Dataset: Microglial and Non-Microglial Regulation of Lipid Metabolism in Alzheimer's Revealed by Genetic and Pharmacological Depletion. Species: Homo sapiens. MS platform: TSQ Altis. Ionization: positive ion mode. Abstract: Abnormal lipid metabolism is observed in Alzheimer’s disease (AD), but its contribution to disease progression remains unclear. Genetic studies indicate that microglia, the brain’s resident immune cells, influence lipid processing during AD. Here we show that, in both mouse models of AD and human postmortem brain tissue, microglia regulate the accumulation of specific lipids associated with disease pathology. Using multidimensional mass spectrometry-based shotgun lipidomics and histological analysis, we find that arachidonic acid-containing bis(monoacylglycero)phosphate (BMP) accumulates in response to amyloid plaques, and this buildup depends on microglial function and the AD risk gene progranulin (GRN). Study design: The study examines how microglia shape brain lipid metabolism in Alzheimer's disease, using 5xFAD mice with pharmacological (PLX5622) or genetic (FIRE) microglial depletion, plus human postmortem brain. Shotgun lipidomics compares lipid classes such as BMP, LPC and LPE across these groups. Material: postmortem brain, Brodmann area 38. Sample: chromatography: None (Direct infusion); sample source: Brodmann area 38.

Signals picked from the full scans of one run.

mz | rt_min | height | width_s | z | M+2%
926.7 | 0.08 | 1.8e5 | 8 | - | -
980.3 | 0.08 | 1.4e5 | 13 | - | -
973.6 | 0.10 | 1.8e5 | 11 | - | -
879.9 | 0.13 | 2.4e5 | 11 | - | -
938.1 | 0.13 | 2.2e5 | 7 | - | -
650.0 | 0.13 | 1.9e5 | 11 | - | -
999.1 | 0.15 | 1.5e5 | 7 | - | -
963.5 | 0.17 | 2.3e5 | 7 | - | -
510.7 | 0.17 | 1.9e5 | 6 | - | -
973.9 | 0.17 | 1.4e5 | 6 | - | -
892.0 | 0.18 | 2.4e5 | 11 | - | -
951.3 | 0.18 | 2.1e5 | 13 | - | -
886.0 | 0.22 | 1.5e5 | 14 | - | -
917.2 | 0.23 | 1.6e5 | 7 | - | -
870.2 | 0.25 | 1.9e5 | 11 | - | -
913.2 | 0.27 | 1.7e5 | 6 | - | -
825.0 | 0.27 | 1.3e5 | 7 | - | -
574.1 | 0.28 | 2.4e5 | 17 | - | -
726.1 | 0.28 | 1.2e5 | 8 | - | -
710.9 | 0.30 | 1.9e5 | 6 | - | -
667.9 | 0.30 | 1.6e5 | 4 | - | -
872.9 | 0.30 | 9.7e4 | 6 | - | -
631.0 | 0.32 | 2.0e5 | 6 | - | -
955.7 | 0.32 | 1.3e5 | 15 | - | -
925.2 | 0.32 | 1.1e5 | 6 | - | -
991.4 | 0.33 | 1.2e5 | 19 | - | -
555.7 | 0.35 | 2.4e5 | 16 | - | -
920.1 | 0.35 | 1.3e5 | 5 | - | -
805.4 | 0.37 | 2.2e5 | 8 | - | -
568.8 | 0.37 | 1.9e5 | 11 | - | -
945.0 | 0.37 | 1.5e5 | 10 | - | -
926.7 | 0.37 | 1.5e5 | 8 | - | -
993.7 | 0.38 | 1.3e5 | 5 | - | -
971.3 | 0.40 | 2.6e5 | 29 | - | -
721.1 | 0.40 | 2.3e5 | 6 | - | -
662.3 | 0.40 | 2.1e5 | 13 | - | -
587.9 | 0.42 | 2.0e5 | 16 | - | -
881.2 | 0.42 | 2.0e5 | 18 | - | -
670.8 | 0.42 | 1.5e5 | 6 | - | -
685.6 | 0.43 | 2.5e5 | 22 | - | -
613.8 | 0.43 | 2.4e5 | 17 | - | -
916.2 | 0.43 | 2.2e5 | 14 | - | -
999.0 | 0.43 | 1.7e5 | 9 | - | -
956.0 | 0.45 | 1.9e5 | 18 | - | -
879.9 | 0.45 | 1.9e5 | 12 | - | -
940.0 | 0.45 | 1.7e5 | 25 | - | -
510.9 | 0.45 | 1.6e5 | 16 | - | -
515.5 | 0.45 | 1.6e5 | 14 | - | -
610.6 | 0.47 | 2.5e5 | 7 | - | -
921.9 | 0.47 | 2.4e5 | 8 | - | -
978.2 | 0.47 | 2.2e5 | 16 | - | -
934.8 | 0.47 | 2.2e5 | 17 | - | -
522.0 | 0.47 | 1.4e5 | 6 | - | -
640.9 | 0.48 | 2.6e5 | 14 | - | -
618.8 | 0.48 | 2.5e5 | 28 | - | -
678.2 | 0.48 | 2.4e5 | 9 | - | -
691.5 | 0.48 | 2.2e5 | 15 | - | -
520.8 | 0.48 | 1.9e5 | 9 | - | -
729.3 | 0.50 | 2.4e5 | 11 | - | -
921.0 | 0.50 | 1.7e5 | 6 | - | -
925.6 | 0.52 | 2.3e5 | 23 | - | -
873.5 | 0.52 | 2.1e5 | 17 | - | -
892.2 | 0.52 | 1.9e5 | 10 | - | -
977.2 | 0.52 | 1.9e5 | 11 | - | -
960.1 | 0.52 | 1.6e5 | 13 | - | -
895.9 | 0.53 | 2.4e5 | 15 | - | -
649.9 | 0.53 | 2.4e5 | 17 | - | -
950.3 | 0.53 | 2.4e5 | 13 | 1 | -
942.9 | 0.53 | 2.4e5 | 19 | - | -
826.2 | 0.53 | 2.3e5 | 16 | - | -
836.1 | 0.53 | 2.0e5 | 6 | - | -
699.7 | 0.55 | 2.4e5 | 13 | - | -
869.2 | 0.55 | 2.3e5 | 19 | - | -
541.3 | 0.55 | 2.2e5 | 28 | - | -
878.9 | 0.55 | 2.2e5 | 12 | - | -
917.7 | 0.55 | 2.1e5 | 27 | - | -
937.1 | 0.55 | 2.0e5 | 12 | - | -
561.5 | 0.55 | 1.9e5 | 11 | - | -
882.2 | 0.57 | 2.4e5 | 13 | - | -
895.1 | 0.57 | 2.4e5 | 13 | - | -
877.1 | 0.57 | 2.3e5 | 12 | - | -
594.0 | 0.57 | 2.3e5 | 24 | - | -
616.9 | 0.57 | 2.3e5 | 11 | - | -
965.3 | 0.57 | 1.8e5 | 14 | - | -
979.4 | 0.58 | 2.4e5 | 10 | - | -
728.9 | 0.58 | 2.2e5 | 12 | - | -
903.7 | 0.58 | 2.2e5 | 23 | - | -
913.1 | 0.58 | 2.1e5 | 11 | - | -
612.1 | 0.58 | 2.0e5 | 18 | - | -
989.4 | 0.58 | 2.0e5 | 8 | - | -
999.4 | 0.58 | 1.9e5 | 29 | - | -
907.1 | 0.58 | 1.8e5 | 13 | - | -
541.9 | 0.58 | 1.7e5 | 12 | - | -
968.2 | 0.58 | 1.7e5 | 11 | - | -
872.9 | 0.58 | 1.6e5 | 13 | - | -
886.0 | 0.60 | 2.3e5 | 10 | - | -
585.8 | 0.60 | 2.2e5 | 9 | - | -
919.0 | 0.60 | 2.2e5 | 9 | - | -
906.6 | 0.60 | 2.1e5 | 15 | - | -
985.0 | 0.60 | 2.1e5 | 27 | 1 | -
926.9 | 0.60 | 2.1e5 | 13 | - | -
976.0 | 0.60 | 1.8e5 | 17 | - | -
995.0 | 0.60 | 1.8e5 | 5 | - | -
963.1 | 0.60 | 1.6e5 | 5 | - | -
566.9 | 0.62 | 2.5e5 | 23 | - | -
969.6 | 0.62 | 2.3e5 | 19 | - | -
956.8 | 0.62 | 2.2e5 | 14 | - | -
575.8 | 0.62 | 2.2e5 | 5 | - | -
983.6 | 0.62 | 2.2e5 | 26 | - | -
952.7 | 0.62 | 2.2e5 | 26 | - | -
912.0 | 0.62 | 2.1e5 | 9 | - | -
624.0 | 0.62 | 2.1e5 | 19 | - | -
705.1 | 0.62 | 2.0e5 | 16 | - | -
949.9 | 0.62 | 2.0e5 | 11 | - | -
698.0 | 0.62 | 1.9e5 | 9 | - | -
554.7 | 0.63 | 2.5e5 | 24 | - | -
619.3 | 0.63 | 2.4e5 | 14 | - | -
508.8 | 0.63 | 2.4e5 | 15 | - | -
843.9 | 0.63 | 2.3e5 | 8 | - | -
578.8 | 0.63 | 2.2e5 | 15 | - | -
888.2 | 0.63 | 2.2e5 | 17 | - | -
614.2 | 0.63 | 2.1e5 | 7 | - | -
922.7 | 0.63 | 2.0e5 | 23 | - | -
998.3 | 0.63 | 1.8e5 | 15 | - | -
908.2 | 0.63 | 1.8e5 | 8 | - | -
578.0 | 0.63 | 1.7e5 | 8 | - | -
656.0 | 0.65 | 2.6e5 | 11 | - | -
586.7 | 0.65 | 2.4e5 | 16 | - | -
858.7 | 0.65 | 2.4e5 | 18 | - | -
547.7 | 0.65 | 2.3e5 | 9 | - | -
971.7 | 0.65 | 2.3e5 | 13 | 1 | -
905.3 | 0.65 | 2.3e5 | 24 | - | -
958.9 | 0.65 | 2.2e5 | 14 | 1 | -
988.6 | 0.65 | 2.2e5 | 10 | 1 | -
880.1 | 0.65 | 2.1e5 | 7 | - | -
997.6 | 0.65 | 2.0e5 | 10 | 1 | -
977.7 | 0.65 | 1.9e5 | 11 | - | -
637.6 | 0.65 | 1.9e5 | 6 | - | -
986.5 | 0.65 | 1.7e5 | 7 | - | -
891.7 | 0.67 | 2.5e5 | 12 | - | -
611.6 | 0.67 | 2.4e5 | 13 | - | -
536.1 | 0.67 | 2.4e5 | 13 | - | -
857.5 | 0.67 | 2.4e5 | 28 | - | -
660.7 | 0.67 | 2.3e5 | 26 | - | -
889.3 | 0.67 | 2.3e5 | 11 | - | -
959.5 | 0.67 | 2.2e5 | 22 | - | -
999.0 | 0.67 | 2.2e5 | 8 | - | -
673.8 | 0.67 | 2.2e5 | 12 | - | -
555.5 | 0.67 | 2.1e5 | 8 | - | -
919.9 | 0.67 | 2.1e5 | 14 | 1 | -
540.8 | 0.67 | 2.1e5 | 12 | - | -
996.1 | 0.67 | 2.1e5 | 22 | - | -
886.4 | 0.67 | 2.0e5 | 6 | - | -
838.0 | 0.67 | 2.0e5 | 18 | - | -
975.5 | 0.67 | 1.9e5 | 6 | - | -
539.9 | 0.67 | 1.8e5 | 8 | - | -
874.0 | 0.67 | 1.7e5 | 6 | - | -
522.2 | 0.67 | 1.6e5 | 14 | - | -
940.8 | 0.68 | 2.6e5 | 11 | 1 | -
918.5 | 0.68 | 2.6e5 | 20 | - | -
727.9 | 0.68 | 2.5e5 | 10 | - | -
580.7 | 0.68 | 2.5e5 | 8 | - | -
582.6 | 0.68 | 2.5e5 | 11 | - | -
960.7 | 0.68 | 2.5e5 | 21 | 1 | -
718.7 | 0.68 | 2.5e5 | 11 | - | -
716.0 | 0.68 | 2.4e5 | 15 | - | -
661.9 | 0.68 | 2.4e5 | 8 | - | -
949.6 | 0.68 | 2.3e5 | 21 | 1 | -
878.2 | 0.68 | 2.2e5 | 11 | - | -
952.1 | 0.68 | 2.2e5 | 22 | 1 | -
561.0 | 0.68 | 2.2e5 | 16 | - | -
592.0 | 0.68 | 2.2e5 | 10 | - | -
944.9 | 0.68 | 2.1e5 | 6 | - | -
542.4 | 0.68 | 2.1e5 | 7 | - | -
534.1 | 0.68 | 2.0e5 | 7 | - | -
953.9 | 0.68 | 2.0e5 | 19 | - | -
958.1 | 0.68 | 2.0e5 | 26 | - | -
969.9 | 0.68 | 2.0e5 | 9 | - | -
935.3 | 0.68 | 2.0e5 | 4 | 1 | -
857.9 | 0.68 | 1.9e5 | 8 | - | -
981.9 | 0.68 | 1.8e5 | 24 | - | -
744.1 | 0.68 | 1.4e5 | 5 | - | -
706.0 | 0.70 | 2.5e5 | 19 | - | -
721.0 | 0.70 | 2.5e5 | 7 | - | -
556.9 | 0.70 | 2.5e5 | 7 | - | -
533.2 | 0.70 | 2.5e5 | 30 | - | -
717.4 | 0.70 | 2.5e5 | 8 | - | -
984.3 | 0.70 | 2.4e5 | 21 | - | -
640.9 | 0.70 | 2.4e5 | 7 | - | -
672.6 | 0.70 | 2.4e5 | 18 | - | -
729.4 | 0.70 | 2.4e5 | 12 | - | -
556.0 | 0.70 | 2.4e5 | 11 | - | -
924.8 | 0.70 | 2.3e5 | 12 | - | -
888.6 | 0.70 | 2.3e5 | 3 | - | -
576.1 | 0.70 | 2.3e5 | 13 | - | -
549.9 | 0.70 | 2.2e5 | 7 | - | -
667.7 | 0.70 | 2.2e5 | 13 | - | -
622.0 | 0.70 | 2.2e5 | 4 | - | -
965.6 | 0.70 | 2.2e5 | 8 | 1 | -
614.6 | 0.70 | 2.1e5 | 7 | - | -
979.9 | 0.70 | 2.0e5 | 22 | - | -
583.9 | 0.70 | 1.9e5 | 10 | - | -
975.2 | 0.70 | 1.9e5 | 5 | - | -
557.7 | 0.70 | 1.8e5 | 12 | - | -
922.2 | 0.70 | 1.8e5 | 5 | - | -
618.2 | 0.70 | 1.7e5 | 8 | - | -
745.5 | 0.72 | 2.5e5 | 8 | - | -
555.1 | 0.72 | 2.3e5 | 5 | - | -
701.8 | 0.72 | 2.1e5 | 4 | - | -
646.2 | 0.72 | 2.1e5 | 9 | - | -
552.5 | 0.72 | 2.1e5 | 7 | - | -
548.2 | 0.72 | 2.1e5 | 4 | - | -
593.6 | 0.72 | 2.0e5 | 6 | - | -
854.0 | 0.72 | 1.9e5 | 9 | - | -
563.7 | 0.72 | 1.8e5 | 6 | - | -
576.8 | 0.72 | 1.7e5 | 16 | - | -
521.1 | 0.73 | 1.6e5 | 6 | - | -
504.2 | 0.75 | 6.5e4 | 4 | - | -
679.0 | 0.77 | 1.9e5 | 14 | - | -
526.6 | 0.77 | 9.2e4 | 6 | - | -
574.8 | 0.80 | 1.5e5 | 15 | - | -
572.1 | 0.80 | 1.1e5 | 6 | - | -
513.8 | 0.80 | 1.0e5 | 8 | - | -
980.4 | 0.80 | 6.4e4 | 5 | - | -
640.1 | 0.82 | 2.5e5 | 6 | - | -
586.9 | 0.82 | 1.0e5 | 8 | - | -
527.4 | 0.82 | 9.2e4 | 13 | - | -
544.0 | 0.82 | 8.8e4 | 13 | - | -
533.7 | 0.82 | 8.5e4 | 15 | - | -
923.9 | 0.82 | 6.5e4 | 9 | - | -
987.0 | 0.82 | 6.0e4 | 13 | - | -
516.8 | 0.83 | 1.7e5 | 8 | - | -
625.7 | 0.83 | 8.7e4 | 12 | - | -
993.0 | 0.83 | 6.2e4 | 10 | - | -
512.8 | 0.85 | 1.4e5 | 13 | - | -
773.8 | 0.85 | 1.3e5 | 14 | - | -
981.9 | 0.85 | 7.8e4 | 9 | - | -
512.2 | 0.87 | 1.7e5 | 13 | - | -
617.8 | 0.87 | 1.2e5 | 11 | - | -
555.6 | 0.87 | 1.1e5 | 14 | - | -
585.8 | 0.87 | 1.1e5 | 12 | - | -
557.8 | 0.87 | 9.3e4 | 14 | - | -
747.1 | 0.89 | 1.7e5 | 5 | - | -
772.4 | 0.89 | 1.4e5 | 9 | - | -
596.8 | 0.89 | 1.2e5 | 8 | - | -
537.2 | 0.89 | 1.1e5 | 16 | - | -
668.9 | 0.89 | 1.0e5 | 12 | - | -
628.0 | 0.89 | 8.6e4 | 7 | - | -
514.1 | 0.89 | 8.1e4 | 5 | - | -
567.0 | 0.89 | 7.4e4 | 9 | - | -
534.4 | 0.89 | 6.3e4 | 10 | - | -
917.9 | 0.89 | 5.2e4 | 8 | - | -
590.3 | 0.90 | 2.1e5 | 6 | - | -
944.9 | 0.90 | 8.2e4 | 10 | - | -
538.0 | 0.90 | 7.6e4 | 8 | - | -
842.2 | 0.90 | 7.1e4 | 4 | - | -
605.7 | 0.92 | 1.3e5 | 253 | - | -
626.7 | 0.92 | 1.2e5 | 9 | - | -
613.6 | 0.92 | 1.1e5 | 12 | - | -
560.7 | 0.92 | 9.4e4 | 9 | - | -
909.4 | 0.92 | 8.6e4 | 10 | - | -
943.2 | 0.92 | 7.4e4 | 8 | - | -
960.8 | 0.92 | 6.9e4 | 13 | - | -
778.0 | 0.94 | 1.3e5 | 13 | - | -
533.1 | 0.94 | 1.1e5 | 5 | - | -
612.9 | 0.94 | 1.0e5 | 7 | - | -
530.9 | 0.94 | 8.7e4 | 13 | - | -
624.3 | 0.95 | 1.8e5 | 10 | - | -
577.5 | 0.95 | 7.2e4 | 9 | - | -
518.1 | 0.97 | 8.8e4 | 11 | - | -
977.2 | 0.97 | 6.9e4 | 5 | - | -
581.0 | 0.97 | 5.5e4 | 8 | - | -
550.1 | 0.99 | 1.6e5 | 10 | - | -
538.8 | 0.99 | 7.8e4 | 9 | - | -
705.4 | 5.02 | 2.5e5 | 244 | - | -
906.0 | 5.02 | 2.2e5 | 261 | - | -
708.2 | 5.02 | 2.0e5 | 245 | - | -
954.9 | 5.02 | 1.5e5 | 243 | - | -
889.8 | 5.04 | 2.6e5 | 271 | - | -
619.4 | 5.04 | 2.5e5 | 253 | - | -
664.7 | 5.04 | 2.5e5 | 248 | - | -
641.5 | 5.04 | 2.5e5 | 257 | - | -
888.6 | 5.04 | 2.4e5 | 263 | - | -
823.1 | 5.04 | 2.4e5 | 247 | - | -
873.5 | 5.04 | 2.4e5 | 267 | - | -
627.1 | 5.04 | 2.4e5 | 243 | - | -
924.1 | 5.04 | 2.2e5 | 244 | - | -
661.2 | 5.04 | 2.2e5 | 244 | - | -
954.3 | 5.04 | 2.2e5 | 244 | - | -
979.3 | 5.04 | 2.2e5 | 247 | - | -
665.5 | 5.04 | 2.1e5 | 248 | - | -
908.0 | 5.04 | 2.0e5 | 244 | - | -
999.0 | 5.04 | 2.0e5 | 6 | - | -
925.5 | 5.04 | 1.9e5 | 246 | - | -
662.4 | 5.04 | 1.9e5 | 244 | - | -
976.7 | 5.04 | 1.9e5 | 247 | - | -
884.0 | 5.05 | 2.5e5 | 6 | - | -
686.5 | 5.05 | 2.4e5 | 247 | - | -
897.6 | 5.05 | 2.4e5 | 246 | - | -
866.9 | 5.05 | 2.2e5 | 254 | - | -
911.6 | 5.05 | 2.2e5 | 245 | - | -
726.9 | 5.05 | 2.2e5 | 244 | - | -
963.7 | 5.05 | 2.1e5 | 246 | - | -
965.9 | 5.05 | 2.1e5 | 4 | - | -
988.2 | 5.05 | 2.0e5 | 247 | - | -
957.2 | 5.05 | 2.0e5 | 247 | - | -
980.9 | 5.05 | 1.9e5 | 252 | - | -
882.8 | 5.05 | 1.8e5 | 246 | - | -
984.9 | 5.05 | 1.7e5 | 249 | - | -
936.4 | 5.06 | 2.5e5 | 262 | - | -
602.6 | 5.06 | 2.4e5 | 245 | - | -
910.8 | 5.06 | 2.4e5 | 253 | - | -
876.4 | 5.06 | 2.2e5 | 245 | - | -
939.7 | 5.06 | 2.2e5 | 10 | - | -
969.7 | 5.06 | 1.6e5 | 248 | - | -
975.0 | 5.08 | 2.5e5 | 7 | - | -
653.9 | 5.08 | 2.5e5 | 10 | - | -
627.5 | 5.08 | 2.4e5 | 7 | - | -
707.7 | 5.08 | 2.1e5 | 4 | - | -
997.8 | 5.08 | 2.0e5 | 251 | - | -
970.6 | 5.08 | 2.0e5 | 245 | 1 | -
906.7 | 5.08 | 2.0e5 | 253 | - | -
684.0 | 5.08 | 1.8e5 | 247 | - | -
985.5 | 5.08 | 1.8e5 | 257 | - | -
628.6 | 5.08 | 1.8e5 | 246 | - | -
667.8 | 5.08 | 1.7e5 | 249 | - | -
948.7 | 5.09 | 2.4e5 | 8 | - | -
611.5 | 5.09 | 2.1e5 | 255 | - | -
957.8 | 5.09 | 2.0e5 | 250 | - | -
977.6 | 5.09 | 2.0e5 | 259 | - | -
962.3 | 5.09 | 1.8e5 | 250 | - | -
934.6 | 5.10 | 2.5e5 | 16 | - | -
912.1 | 5.10 | 2.4e5 | 14 | - | -
716.9 | 5.10 | 2.4e5 | 253 | - | -
895.3 | 5.10 | 2.4e5 | 250 | - | -
921.1 | 5.10 | 2.4e5 | 7 | - | -
911.2 | 5.10 | 2.4e5 | 3 | - | -
905.4 | 5.10 | 2.4e5 | 249 | - | -
716.0 | 5.10 | 2.3e5 | 9 | - | -
958.1 | 5.10 | 2.2e5 | 257 | - | -
978.6 | 5.10 | 2.0e5 | 253 | - | -
972.7 | 5.10 | 1.8e5 | 6 | - | -
650.2 | 5.12 | 2.5e5 | 251 | - | -
968.7 | 5.12 | 2.1e5 | 255 | - | -
901.1 | 5.12 | 1.9e5 | 13 | - | -
937.9 | 5.12 | 1.8e5 | 252 | - | -
690.1 | 5.13 | 2.5e5 | 18 | - | -
667.5 | 5.13 | 2.4e5 | 17 | - | -
942.1 | 5.13 | 2.4e5 | 258 | - | -
907.4 | 5.13 | 2.4e5 | 261 | - | -
892.1 | 5.13 | 2.3e5 | 9 | - | -
644.2 | 5.13 | 2.2e5 | 18 | - | -
887.5 | 5.13 | 2.1e5 | 253 | - | -
896.9 | 5.14 | 2.5e5 | 27 | - | -
658.0 | 5.14 | 2.5e5 | 13 | - | -
717.7 | 5.14 | 2.4e5 | 254 | - | -
960.3 | 5.14 | 2.3e5 | 256 | - | -
935.7 | 5.14 | 2.3e5 | 254 | - | -
919.4 | 5.14 | 2.1e5 | 263 | - | -
872.9 | 5.14 | 2.1e5 | 8 | - | -
988.6 | 5.16 | 2.3e5 | 256 | - | -
964.9 | 5.16 | 2.2e5 | 255 | - | -
992.0 | 5.16 | 1.9e5 | 10 | - | -
721.0 | 5.17 | 2.5e5 | 252 | - | -
667.1 | 5.17 | 2.5e5 | 260 | - | -
677.2 | 5.17 | 2.4e5 | 265 | - | -
837.8 | 5.17 | 2.4e5 | 5 | - | -
690.5 | 5.17 | 2.4e5 | 258 | - | -
966.4 | 5.17 | 2.3e5 | 20 | - | -
874.0 | 5.17 | 2.3e5 | 28 | - | -
992.6 | 5.17 | 2.3e5 | 259 | - | -
920.4 | 5.17 | 2.3e5 | 257 | - | -
889.3 | 5.17 | 2.3e5 | 17 | - | -
973.3 | 5.17 | 2.3e5 | 18 | - | -
887.2 | 5.17 | 2.0e5 | 12 | - | -
923.9 | 5.17 | 2.0e5 | 6 | - | -
975.4 | 5.17 | 2.0e5 | 10 | - | -
863.3 | 5.17 | 1.7e5 | 11 | - | -
991.4 | 5.17 | 1.7e5 | 253 | - | -
951.7 | 5.18 | 2.5e5 | 14 | - | -
668.2 | 5.18 | 2.5e5 | 10 | - | -
957.5 | 5.18 | 2.4e5 | 5 | - | -
976.4 | 5.18 | 2.4e5 | 6 | - | -
614.2 | 5.18 | 2.4e5 | 269 | - | -
643.2 | 5.18 | 2.3e5 | 13 | - | -
922.5 | 5.18 | 2.3e5 | 261 | - | -
894.3 | 5.18 | 2.1e5 | 254 | - | -
998.4 | 5.18 | 2.1e5 | 264 | - | -
867.4 | 5.20 | 2.5e5 | 261 | - | -
995.6 | 5.20 | 2.3e5 | 17 | - | -
959.1 | 5.20 | 2.1e5 | 7 | - | -
648.9 | 5.20 | 2.1e5 | 256 | - | -
981.2 | 5.20 | 1.4e5 | 5 | - | -
974.6 | 5.21 | 2.5e5 | 277 | - | -
924.5 | 5.21 | 2.3e5 | 22 | - | -
618.9 | 5.21 | 2.3e5 | 12 | - | -
978.1 | 5.21 | 1.8e5 | 10 | - | -
885.9 | 5.22 | 2.3e5 | 11 | - | -
890.9 | 5.22 | 2.3e5 | 7 | - | -
891.7 | 5.22 | 2.3e5 | 266 | - | -
